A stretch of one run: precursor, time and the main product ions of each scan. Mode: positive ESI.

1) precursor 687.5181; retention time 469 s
strong (>30%): 333.2383 377.2617
medium (5-30%): 87.0417 89.0590 145.0841 151.1574 191.1218 291.2405 301.2142 321.0612 330.2431 332.2607 334.2375 345.0938 345.1747 378.2667 393.2355 427.2489 481.3441 629.4472

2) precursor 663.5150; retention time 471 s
strong (>30%): 377.2647
medium (5-30%): 114.0957 147.0997 177.1087 309.1266 309.2375 311.1456 311.2482 378.2652
weak (<5%): 87.0467 120.0836 121.1010 136.0626 149.1326 184.0693 187.1482 191.1789 213.0127 235.1987 238.9461 261.1098 270.2526 307.0958 311.1031 375.2985 477.3083 542.2598 661.4560

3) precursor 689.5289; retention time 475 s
strong (>30%): 377.2635
medium (5-30%): 333.2332 335.2557 378.2682
weak (<5%): 133.0872 337.2591 403.2206 540.2377

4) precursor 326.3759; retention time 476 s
strong (>30%): 186.2206 326.3754
medium (5-30%): 184.2064 187.2224

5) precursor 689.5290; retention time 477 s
strong (>30%): 335.2539 377.2624 378.2708
medium (5-30%): 133.0851 227.0370 265.0754 271.1492 279.0843 323.1933 331.2260 333.2312 335.1443 485.3154
weak (<5%): 101.0597 103.0752 121.0994 144.0613 159.1345 161.1194 167.0880 185.0103 185.1559 191.0049 211.0255 254.9275 259.1034 324.1934 336.2523

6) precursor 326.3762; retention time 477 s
strong (>30%): 186.2211 326.3762
medium (5-30%): 184.2041 187.2252

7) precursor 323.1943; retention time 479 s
strong (>30%): 186.2215
medium (5-30%): 184.2060
weak (<5%): 85.1030 105.0708 123.0792 127.0662 134.1026 145.0901 179.1178 308.3056

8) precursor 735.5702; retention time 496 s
strong (>30%): 184.0726 379.2789
medium (5-30%): 380.2835
weak (<5%): 89.0639 133.0884 177.1065 185.0688 377.2604

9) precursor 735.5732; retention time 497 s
strong (>30%): 184.0724 379.2807
medium (5-30%): 380.2857
weak (<5%): 117.0921 161.1182 177.1170 185.0747 187.1129 381.2844 426.2315 733.4810

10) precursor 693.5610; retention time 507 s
strong (>30%): 184.0724 337.2706 379.2803
medium (5-30%): 108.0527 124.0525 137.1056 142.9399 157.0898 208.1353 232.0779 235.1591 242.1210 245.1492 269.0447 325.2100 337.1566 338.2672 376.2874 377.1919 377.2658 380.2883
weak (<5%): 107.0867 253.1329 273.0633 277.1700 307.2791 322.1256 383.1631

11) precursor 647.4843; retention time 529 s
strong (>30%): 337.2318
medium (5-30%): 94.0693 103.0763 111.0477 133.0827 147.0998 151.0872 177.1572 189.1156 191.0644 191.1266 193.0824 226.9264 301.2106 333.2344 334.2459 337.1924 338.2343 352.1946 645.4590 647.4839
weak (<5%): 109.1014 159.1180 162.1189 184.8849 211.1550 263.1771 466.8149

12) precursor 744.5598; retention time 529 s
strong (>30%): 184.0728
medium (5-30%): 89.0586 117.0915 129.0981 133.0849 135.1157 140.0655 147.1001 149.1343 161.1208 176.9904 177.1120 185.0701 191.1205 201.0960 205.1416 213.1076 235.1450 249.1698 252.1723 271.1045 293.1967 341.3046 359.0279 359.2134 389.2249 603.5338 604.5499

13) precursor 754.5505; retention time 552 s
strong (>30%): 184.0733
medium (5-30%): 89.0606 117.0888 131.0685 133.0888 146.9848 147.1016 161.1129 166.0986 177.1140 178.1209 185.0773 189.1422 191.1253 192.1248 201.0831 201.1251 203.1636 213.1092 235.1517 271.1555 371.2529 373.2104 383.2758 391.2549 461.2621 503.3192 559.1960

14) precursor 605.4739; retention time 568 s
strong (>30%): 307.2254 605.4711
medium (5-30%): 117.0742 135.0044 160.1208 197.1529 200.9521 250.1799 251.1374 254.8964 255.1154 269.0180 308.2320 319.1872 321.2383 379.2874 401.2504 469.3668 505.2919 603.3552
weak (<5%): 137.0961 144.0846 265.1037 476.4234

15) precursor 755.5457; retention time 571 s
strong (>30%): 147.0998 177.1104 184.0719
medium (5-30%): 103.0791 117.0962 133.0839 134.0929 135.0011 157.1257 159.1038 161.1168 173.0939 175.1301 177.0281 185.0737 191.1264 192.1355 193.1360 222.1537 235.1497 249.1649 261.1600 293.1956 361.2693 362.2710 403.2623 621.3776 753.4702

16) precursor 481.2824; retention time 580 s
strong (>30%): 481.2794
medium (5-30%): 123.0395 135.1267 149.0136 179.1130 181.0840 195.1017 275.9344 277.2153 289.1036 435.2545
weak (<5%): 196.1329 218.9387 270.0981 393.2157

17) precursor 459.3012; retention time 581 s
strong (>30%): 235.0489 291.1123 347.1730
medium (5-30%): 97.0658 138.9762 147.1192 167.0698 179.0800 185.0797 200.1973 236.0532 249.1001 292.1171 348.1761 406.2580 457.3288
weak (<5%): 109.1027 215.0712 234.9829

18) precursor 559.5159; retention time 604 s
strong (>30%): 559.5110
medium (5-30%): 175.0305 179.1081 184.8880 216.9219 226.9556 227.9630 239.1164 557.2514
weak (<5%): 145.0843 217.0184 223.1315 237.0779 309.0943 317.9969 365.1111 557.4366

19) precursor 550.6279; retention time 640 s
strong (>30%): 550.6253
medium (5-30%): 121.0629 123.0436 175.0393 193.0791 195.0983 209.0889 298.3397
weak (<5%): 119.0086 137.0913 162.9945 207.0909 211.0972 223.1244 232.0646 237.1110 255.0970 309.3266 430.2625 510.3059 548.1113 548.6097

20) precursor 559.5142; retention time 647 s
strong (>30%): 559.5176
medium (5-30%): 135.0080 158.9607 161.0219 162.0516 175.0309 180.9864 181.0862 217.0886 226.9525 283.1193 557.4921
weak (<5%): 243.0080 285.0130 330.1956 337.2014

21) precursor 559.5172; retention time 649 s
strong (>30%): 559.5121
medium (5-30%): 90.9791 101.0703 104.0076 176.0670 179.0978 217.0873 226.9478 231.0624 289.0641 321.0869 447.3272 557.4883
weak (<5%): 158.9583 191.1027 195.0949 305.1371

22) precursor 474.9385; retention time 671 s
strong (>30%): 135.0034
medium (5-30%): 132.9865 136.0107 193.0466 197.0762 200.9520 204.0634 215.1286 264.1605 270.9789 283.1027 295.1811 307.1573 309.1990 310.1714 347.1777 348.1772 363.1427 403.2439 473.2617 473.3709

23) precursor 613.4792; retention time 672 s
strong (>30%): 613.4799
medium (5-30%): 135.0025 158.9582 195.0916 267.1187 270.9823 284.2702
weak (<5%): 95.0458 123.0465 139.0427 220.1128 226.9528 233.1531 235.0922 237.1077 260.9515 272.9842 282.2774 283.1613 283.2649 299.0780 301.0775 313.3203 327.1683 337.1649 359.2766 411.2129 428.2274

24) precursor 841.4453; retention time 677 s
strong (>30%): 158.9633 226.9510
medium (5-30%): 90.9778 159.9742 175.1325 237.1172 241.0364 249.8828 283.1695 298.9507 301.1011 307.1635 334.2093 353.1870 361.0181 362.9287 371.2390 387.2599 430.9148 498.9045 506.3015 552.0754 624.4039 689.4981 775.4101

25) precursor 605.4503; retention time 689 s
strong (>30%): 605.4502
medium (5-30%): 90.9822 135.0053 139.0761 142.9325 170.0507 179.1096 184.1080 191.1030 258.1826 272.0678 307.1460 325.2119 336.1617 425.3074 473.3782 479.2544 539.2745 603.4146 603.4611
weak (<5%): 303.0841 573.3119

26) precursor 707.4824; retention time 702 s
strong (>30%): 639.4967 640.5013
medium (5-30%): 551.3222 607.3876 641.5046
weak (<5%): 89.0641 107.0856 175.0399 187.1558 191.0229 287.0814 295.1520 311.0159 325.1639 325.2073 334.9852 372.2346 495.2690 608.3890 664.4183

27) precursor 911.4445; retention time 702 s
strong (>30%): 226.9520
medium (5-30%): 90.9791 137.0154 158.9647 217.1177 221.0848 226.9191 227.9603 267.1194 294.9370 306.1657 419.2066 487.2222 639.5024 640.4924
weak (<5%): 135.0782 181.0878 379.2066 525.2368 526.2285 843.5909

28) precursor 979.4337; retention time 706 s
strong (>30%): 226.9500
medium (5-30%): 158.9632 267.1227 298.9556 360.0002 362.8877 362.9292 579.1170
weak (<5%): 209.0784 251.0947 295.0891

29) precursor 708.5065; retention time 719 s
strong (>30%): 495.2663 551.3293 552.3301 607.3914 608.3904 639.4938 640.4999 663.4547 664.4493
medium (5-30%): 175.0322 197.0851 211.1056 237.1128 294.1276 297.1425 298.9727 325.1277 325.2061 337.2870 367.1686 401.1512 439.2029 496.2678 553.3422 609.3907 641.4625 641.5109 665.4504

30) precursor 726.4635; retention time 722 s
strong (>30%): 685.4333 686.4395
medium (5-30%): 687.4384

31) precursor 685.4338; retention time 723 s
strong (>30%): 685.4351

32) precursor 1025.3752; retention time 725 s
strong (>30%): 226.9498 363.1758
medium (5-30%): 157.0695 193.0796 263.1555 270.9861 271.1127 337.0572 337.2057 355.0635 360.1744 361.2306 361.2708 362.9229 363.1445 363.2398 364.2123 365.1591 365.1896 366.2000 367.1740 493.1338 708.5118
weak (<5%): 281.0323 762.9952

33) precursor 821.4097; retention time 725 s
strong (>30%): 685.4315 686.4332
medium (5-30%): 158.1609 162.9965 187.1246 197.0803 265.1020 314.9883 375.2163 381.1814 414.0459 686.2389 687.4380 703.4351
weak (<5%): 132.9915 158.1895 158.9639 222.1553 237.1238 267.1245 269.1313 295.1138 422.1811

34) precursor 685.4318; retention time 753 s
strong (>30%): 685.4355
medium (5-30%): 123.0437 615.5033
weak (<5%): 101.0971 132.1051 136.0515 157.0857 160.0422 162.0461 189.0160 195.0986 241.0400 251.1235 265.1787 297.1331 305.1157 329.1543 365.0243 383.1618 393.1862 397.1924 409.1182 419.3298 479.2082 616.4902 617.4966

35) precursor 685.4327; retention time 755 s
strong (>30%): 685.4354
medium (5-30%): 177.1001 195.0849 223.0996 252.1342 295.1508 311.2851 367.1689 553.3318 615.4828
weak (<5%): 147.0079 161.0141 183.0545 191.0595 228.1280 237.1122 263.1167 265.1352 270.9739 277.1545 352.1810 365.0216 368.1651 389.2624 545.5097 619.4208 682.5020 683.6321

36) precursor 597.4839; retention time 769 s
strong (>30%): 597.4803
medium (5-30%): 90.9807 95.0889 97.0660 119.9029 123.0437 123.0811 135.0069 164.0752 165.0536 173.0315 174.9911 175.0262 177.0113 177.0635 183.0657 189.0085 195.0957 217.0978 237.1080 245.1230 259.0939 287.1832 291.1595 311.9295 321.2121 522.2716

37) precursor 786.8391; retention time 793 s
strong (>30%): 184.0723
medium (5-30%): 146.9813 158.9630 174.9529 200.9470 226.9504 242.9359 310.9230 378.9127 446.9016
weak (<5%): 90.9796 185.0784 447.9060 514.8835 601.5114 602.4976 784.5980

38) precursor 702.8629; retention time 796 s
strong (>30%): 226.9515
medium (5-30%): 158.9641 362.9279
weak (<5%): 90.9763 227.9605 294.9422 430.9095

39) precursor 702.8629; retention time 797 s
strong (>30%): 226.9515
medium (5-30%): 158.9657 184.0714 200.9525 294.9385 362.9240 430.9106
weak (<5%): 207.9949 291.9221 336.9327 488.8941

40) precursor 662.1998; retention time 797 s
strong (>30%): 542.2507 543.2574
medium (5-30%): 142.9394 158.9641 200.9540 226.9444 420.8788 540.2411 541.2464 544.2631 660.1906 662.2046
weak (<5%): 125.9884 311.8967 333.1622 336.9322 381.1866 388.8476 392.8805 620.4567

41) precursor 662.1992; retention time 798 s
strong (>30%): 542.2503 543.2521
medium (5-30%): 200.9519 226.9470 540.2338 541.2532 542.1895 544.2496 660.1807 662.2018
weak (<5%): 89.0606 158.9632 216.9282 322.8794 336.9262

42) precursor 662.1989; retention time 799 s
strong (>30%): 542.2510
medium (5-30%): 158.9693 226.9534 254.8872 256.8911 390.8661 540.2333 543.2542 544.2571 660.1840 662.1959
weak (<5%): 174.9512 309.1069 352.9077 495.2970 528.7495 542.1926 569.1365

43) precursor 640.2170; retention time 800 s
strong (>30%): 542.2496
medium (5-30%): 84.0792 158.9630 296.8821 362.8474 540.2380 543.2450 544.2597 545.2856 560.2704
weak (<5%): 164.9870

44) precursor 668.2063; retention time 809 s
strong (>30%): 622.0274
medium (5-30%): 236.1261 515.1859 516.1834 517.1951 533.1891 534.1918 535.1962 549.1797 550.2006 551.1945 552.2097 553.2095 554.2021 572.1922 573.1838 623.0365
weak (<5%): 475.9645 493.0910 502.8088 527.1508 540.0015 556.1346

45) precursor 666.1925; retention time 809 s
strong (>30%): 622.0261
medium (5-30%): 503.9107 533.1913 534.1898 539.9864 542.2568 543.2527 551.1971 552.2102 553.1901 553.2225 621.9697 623.0253
weak (<5%): 162.0514 291.1072 337.8007 408.7813 535.1602 536.1735 549.1953 570.2379 622.2441 624.0253 624.0671

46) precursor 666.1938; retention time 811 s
strong (>30%): 622.0297
medium (5-30%): 516.1622 533.1897 535.1893 539.9992 550.1976 551.1947 552.1985 553.2108 623.0298 624.0253
weak (<5%): 158.9668 248.9787 269.0414 269.9464 352.9430 369.3492 471.1951 479.1525 515.1732 520.3038 533.1310 534.1802 536.1849 554.2112 558.0173 570.2054 572.9555

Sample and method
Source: Mus musculus
Instrument: maXis 4G
Run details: material: feces; treatment: glycocholic acid gavage; extract: methanol-water (7:3)
Title: Bile acids gavage experiment
